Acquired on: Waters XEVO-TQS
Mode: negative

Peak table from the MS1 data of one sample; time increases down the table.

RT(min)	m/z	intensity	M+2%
1.49	528.074	1.0e6	-
1.49	399.011	9.0e5	-
1.52	431.876	1.3e6	-
1.52	583.956	1.3e6	-
1.52	420.832	1.1e6	-
1.52	527.941	1.1e6	-
1.56	265.081	1.3e6	-
1.56	421.032	1.3e6	-
1.56	421.098	1.2e6	-
1.56	528.740	1.2e6	-
1.56	168.933	9.2e5	-
1.59	586.750	1.3e6	-
1.59	401.738	1.1e6	-
1.59	527.875	1.0e6	-
1.59	422.562	9.3e5	-
1.59	405.464	6.6e5	-
1.62	604.046	1.2e6	-
1.66	586.484	1.0e6	-
1.66	430.612	7.7e5	-
1.69	108.379	1.3e6	-
1.69	440.059	1.0e6	-
1.69	110.575	9.7e5	-
1.72	135.928	1.2e6	-
1.72	586.217	1.1e6	-
1.72	266.810	6.7e5	-
1.76	529.139	1.3e6	-
1.76	412.117	9.6e5	-
1.76	397.081	8.5e5	-
1.76	431.078	8.3e5	-
1.79	265.347	1.3e6	-
1.79	257.629	1.2e6	-
1.79	151.632	1.1e6	-
1.79	432.541	1.1e6	-
1.82	584.887	1.3e6	-
1.82	585.486	1.1e6	-
1.82	412.317	1.1e6	-
1.82	257.429	8.7e5	-
1.82	587.348	7.3e5	-
1.86	398.811	1.2e6	-
1.86	187.830	1.1e6	-
1.86	423.494	7.8e5	-
1.89	413.048	1.3e6	-
1.89	188.030	1.1e6	-
1.92	326.026	1.3e6	-
1.92	296.951	1.2e6	-
1.96	296.818	1.2e6	-
1.96	340.863	1.0e6	-
1.99	169.266	1.2e6	-
1.99	530.203	1.2e6	-
2.02	548.032	1.1e6	-
2.02	168.800	9.5e5	-
2.06	451.036	1.1e6	-
2.06	549.363	9.6e5	-
2.12	168.534	1.3e6	-
2.12	604.113	1.2e6	-
2.12	403.002	1.0e6	-
2.16	604.179	1.3e6	-
2.16	530.469	1.0e6	-
2.16	178.980	9.5e5	-
2.19	163.144	1.3e6	-
2.19	233.076	8.5e5	-
2.26	221.832	1.1e6	-
2.26	451.103	9.7e5	-
2.29	615.488	1.1e6	-
2.29	615.222	1.1e6	-
2.32	134.797	1.3e6	-
2.36	134.996	1.2e6	-
2.36	110.575	1.1e6	-
2.36	530.070	9.8e5	-
2.39	134.664	1.1e6	-
2.39	259.358	1.1e6	-
2.46	414.446	1.1e6	-
2.46	584.621	9.0e5	-
2.46	584.554	8.6e5	-
2.49	586.018	8.8e5	-
2.56	220.035	1.3e6	-
2.76	441.190	1.1e6	-
2.86	219.902	1.3e6	-
2.86	137.592	9.9e5	-
2.96	375.792	1.2e6	-
3.03	556.015	1.1e6	-
3.06	162.212	1.2e6	-
3.06	549.496	1.0e6	-
3.13	201.537	1.2e6	-
3.23	452.300	1.2e6	-
3.26	375.991	1.3e6	-
3.26	137.658	1.3e6	-
3.39	604.379	1.1e6	-
3.39	193.619	9.2e5	-
3.46	201.737	1.3e6	-
3.46	604.578	7.2e5	-
3.49	158.819	8.9e5	-
3.49	166.537	8.4e5	-
3.53	138.257	1.3e6	-
3.53	157.687	5.5e5	-
3.63	259.957	9.0e5	-
3.63	604.312	5.8e5	-
3.66	159.085	8.5e5	-
3.70	155.824	1.1e6	-
3.70	615.156	5.0e5	-
3.73	137.592	1.3e6	-
3.73	159.018	1.0e6	-
3.73	256.231	7.9e5	-
3.73	219.569	7.7e5	-
3.73	258.760	7.1e5	-
3.76	134.264	1.3e6	-
3.76	258.227	1.2e6	-
3.76	158.486	1.1e6	-
3.76	219.702	9.0e5	-
3.80	196.281	1.1e6	-
3.80	259.225	9.9e5	-
3.80	158.952	9.8e5	-
3.80	137.658	8.1e5	-
3.83	259.891	1.3e6	-
3.83	162.212	1.3e6	-
3.83	136.926	1.1e6	-
3.83	166.737	7.7e5	-
3.83	196.347	6.7e5	-
3.83	163.876	6.1e5	-
3.83	164.009	5.5e5	-
3.86	219.969	1.4e6	-
3.86	166.937	1.1e6	-
3.86	166.870	1.1e6	-
3.86	165.273	7.3e5	-
3.86	221.632	7.2e5	-
3.90	219.902	1.1e6	-
3.90	219.769	9.1e5	-
3.90	166.404	6.8e5	-
3.93	195.216	1.3e6	-
3.93	158.353	1.2e6	-
3.93	158.819	6.7e5	-
3.96	394.221	1.0e6	-
3.96	155.558	8.2e5	-
3.96	690.992	6.3e5	-
4.16	548.165	7.3e5	-
4.16	451.103	2.8e5	-
4.20	707.423	5.2e5	-
4.20	450.305	4.0e5	-
4.23	548.964	7.2e5	-
4.23	464.941	7.1e5	-
4.23	380.648	5.2e5	-
4.23	380.715	3.1e5	-
4.23	382.977	2.6e5	-
4.23	622.872	1.9e5	-
4.23	636.643	1.8e5	-
4.26	450.238	8.4e5	-
4.26	548.897	4.9e5	-
4.26	790.509	4.8e5	-
4.30	548.431	8.1e5	-
4.30	466.737	6.8e5	-
4.30	716.603	3.8e5	-
4.30	708.354	1.6e5	-
4.33	633.316	6.2e5	-
4.33	710.816	6.1e5	-
4.33	549.097	5.3e5	-
4.33	534.794	4.9e5	-
4.33	718.599	4.1e5	-
4.33	540.581	3.0e5	-
4.36	622.407	5.2e5	-
4.36	626.664	2.8e5	-
4.40	716.869	7.3e5	-
4.40	540.714	5.1e5	-
4.43	464.741	3.2e5	-
4.46	548.498	8.2e5	-
4.46	708.953	5.2e5	-
4.46	380.914	5.0e5	-
4.46	550.427	4.3e5	-
4.46	708.820	2.6e5	-
4.50	465.007	1.1e6	-
4.50	464.408	8.6e5	-
4.50	548.564	7.1e5	-
4.50	380.848	6.6e5	-
4.50	614.756	4.7e5	-
4.53	548.697	1.1e6	-
4.53	548.631	8.6e5	-
4.53	464.608	5.2e5	-
4.53	684.672	1.9e5	-
4.56	380.781	3.5e5	-
4.56	466.537	2.7e5	-
4.56	614.291	1.9e5	-
4.60	422.429	1.1e6	-
4.60	421.963	1.0e6	-
4.60	449.905	9.7e5	-
4.60	690.726	7.4e5	-
4.60	450.105	2.0e5	-
4.63	708.754	6.4e5	-
4.63	708.621	4.0e5	-
4.67	421.830	1.3e6	-
4.70	422.296	1.1e6	-
4.70	604.445	3.5e5	-
4.70	423.161	3.1e5	-
4.70	528.873	1.4e5	-
4.73	450.504	1.1e6	-
4.73	422.030	9.6e5	-
4.73	451.169	4.0e5	-
4.77	450.970	5.9e5	-
4.77	423.028	2.7e5	-
4.83	450.238	8.6e5	-
4.87	412.050	9.9e5	-
4.87	450.837	6.4e5	-
4.87	604.113	4.6e5	-
4.90	450.038	1.0e6	-
4.90	691.258	6.3e5	-
4.90	614.756	4.4e5	-
4.93	451.369	1.1e6	-
4.93	450.171	8.1e5	-
4.93	449.972	7.7e5	-
4.93	423.360	7.4e5	-
4.93	449.905	6.8e5	-
4.93	450.105	5.9e5	-
4.93	676.424	5.4e5	-
4.93	832.950	2.7e5	-
4.97	605.443	6.2e5	-
4.97	422.828	5.1e5	-
5.00	421.897	9.9e5	-
5.00	691.125	6.9e5	-
5.00	423.227	6.2e5	-
5.00	792.638	4.4e5	-
5.03	604.711	8.0e5	-
5.10	709.286	5.7e5	-
5.13	422.429	1.1e6	-
5.13	422.229	1.0e6	-
5.13	422.496	8.5e5	-
5.13	710.151	3.0e5	-
5.17	604.645	4.0e5	-
5.20	451.302	4.8e5	-
5.20	451.169	4.6e5	-
5.20	422.895	4.3e5	-
5.23	422.296	1.0e6	-
5.23	449.972	7.9e5	-
5.23	451.103	4.1e5	-
5.27	451.569	4.6e5	-
5.33	449.839	6.7e5	-
5.37	421.963	1.1e6	-
5.37	423.427	5.2e5	-
5.40	423.028	9.5e5	-
5.40	450.637	8.9e5	-
5.40	422.762	4.3e5	-
5.43	450.571	8.0e5	-
5.43	450.770	6.0e5	-
5.43	603.979	1.9e5	-
5.50	132.534	2.6e5	-
5.53	449.772	4.3e5	-
5.57	398.944	2.7e5	-
5.63	422.296	1.2e6	-
5.63	615.422	3.8e5	-
5.67	421.963	8.8e5	-
5.67	421.830	7.1e5	-
5.67	678.752	5.9e5	-
5.70	450.371	8.5e5	-
5.70	690.726	5.4e5	-
5.70	423.627	3.1e5	-
5.74	450.438	6.3e5	-
5.74	784.855	2.4e5	-
5.74	554.751	2.2e5	-
5.80	421.897	1.3e6	-
5.80	450.238	9.3e5	-
5.80	449.972	8.0e5	-
5.80	422.562	7.4e5	-
5.84	450.970	9.7e5	-
5.84	422.695	8.5e5	-
5.87	450.038	8.1e5	-
5.87	450.105	7.5e5	-
5.87	450.637	5.4e5	-
5.87	451.236	4.2e5	-
5.90	691.391	5.5e5	-
5.94	869.005	6.4e5	-
5.94	421.764	6.1e5	-
5.94	449.905	5.6e5	-
5.94	576.505	3.4e5	-
5.97	422.096	1.3e6	-
5.97	421.897	1.0e6	-
5.97	604.379	2.9e5	-
6.00	576.305	5.1e5	-
6.04	604.246	4.5e5	-
6.07	422.363	8.3e5	-
6.07	450.837	5.1e5	-
6.07	688.730	3.9e5	-
6.10	575.973	5.6e5	-
6.10	604.445	3.6e5	-
6.14	450.371	7.5e5	-
6.17	421.830	4.4e5	-
6.20	450.438	5.0e5	-
6.24	604.578	7.0e5	-
6.27	450.704	4.6e5	-
6.30	422.229	1.1e6	-
6.30	592.404	6.6e5	-
6.30	576.704	5.7e5	-
6.30	422.762	5.0e5	-
6.30	451.103	3.7e5	-
6.37	421.764	3.4e5	-
6.40	422.363	9.3e5	-
6.44	422.496	8.3e5	-
6.44	394.287	3.6e5	-
6.47	691.125	6.9e5	-
6.47	576.172	6.0e5	-
6.50	422.562	9.1e5	-
6.50	450.371	5.9e5	-
6.50	450.238	5.5e5	-
6.50	692.389	3.3e5	-
6.50	744.809	2.4e5	-
6.54	450.305	6.1e5	-
6.54	423.427	5.9e5	-
6.54	604.844	2.3e5	-
6.57	450.504	9.1e5	-
6.57	708.820	5.8e5	-
6.57	492.949	3.8e5	-
6.57	540.049	2.3e5	-
6.60	422.163	1.2e6	-
6.64	604.778	1.1e5	-
6.67	422.629	8.6e5	-
6.67	423.294	2.8e5	-
6.67	423.028	1.3e5	-
6.70	422.429	8.1e5	-
6.70	422.229	7.5e5	-
6.70	548.764	5.4e5	-
6.70	449.772	3.4e5	-
6.74	423.360	4.0e5	-
6.74	604.977	4.0e5	-
6.77	422.828	7.6e5	-
6.81	450.105	8.6e5	-
6.84	450.371	5.9e5	-
6.84	422.163	5.7e5	-
6.84	422.695	4.4e5	-
6.84	605.310	3.0e5	-
6.87	504.458	2.3e5	-
6.91	421.963	1.1e6	-
6.91	632.186	4.1e5	-
7.01	570.917	8.1e5	-
7.01	422.096	8.0e5	-
7.01	423.028	2.2e5	-
7.04	450.571	6.4e5	-
7.04	449.839	2.0e5	-
7.07	421.963	9.6e5	-
7.07	450.038	8.3e5	-
7.07	450.171	6.3e5	-
7.07	576.505	2.8e5	-
7.11	449.972	4.5e5	-
7.11	667.443	4.3e5	-
7.14	450.105	9.2e5	-
7.17	450.504	9.7e5	-
7.17	708.554	5.7e5	-
7.24	422.363	9.1e5	-
7.24	450.371	4.9e5	-
7.31	652.276	1.0e6	-
7.31	451.435	6.9e5	-
7.34	449.905	9.3e5	-
7.34	421.897	6.4e5	-
7.34	473.390	4.9e5	-
7.34	719.198	3.3e5	-
7.34	690.859	2.6e5	-
7.37	422.496	7.7e5	-
7.37	709.286	3.3e5	-
7.41	422.629	8.4e5	-
7.41	421.830	7.8e5	-
7.44	421.963	1.0e6	-
7.44	423.693	2.1e5	-
7.47	450.171	9.2e5	-
7.47	422.229	7.8e5	-
7.51	422.895	1.8e5	-
7.54	510.512	2.7e5	-
7.57	450.305	6.5e5	-
7.57	423.494	4.6e5	-
7.57	548.431	3.2e5	-
7.61	422.429	1.1e6	-
7.61	450.238	3.9e5	-
7.64	450.105	1.0e6	-
7.64	422.695	5.2e5	-
7.67	450.770	6.1e5	-
7.71	528.208	4.3e5	-
7.71	596.529	2.6e5	-
7.71	492.949	2.5e5	-
7.74	422.030	1.0e6	-
7.74	449.972	6.2e5	-
7.74	548.498	6.1e5	-
7.74	423.427	4.6e5	-
7.74	472.990	2.0e5	-
7.78	811.330	3.6e5	-
7.81	422.296	8.1e5	-
7.81	548.564	3.1e5	-
7.84	422.429	9.9e5	-
7.84	794.101	4.5e5	-
7.88	421.830	5.4e5	-
7.91	450.238	4.6e5	-
7.91	548.431	2.3e5	-
7.91	450.903	1.6e5	-
7.94	892.087	7.2e5	-
7.94	422.096	4.6e5	-
7.98	450.105	5.4e5	-
7.98	422.629	5.3e5	-
7.98	423.227	3.2e5	-
7.98	449.839	3.1e5	-
8.01	421.897	6.6e5	-
8.01	422.363	6.5e5	-
8.01	811.863	4.8e5	-
8.04	451.502	5.3e5	-
8.08	580.629	6.2e5	-
8.11	421.963	8.1e5	-
8.11	450.038	7.3e5	-
8.11	450.238	3.9e5	-
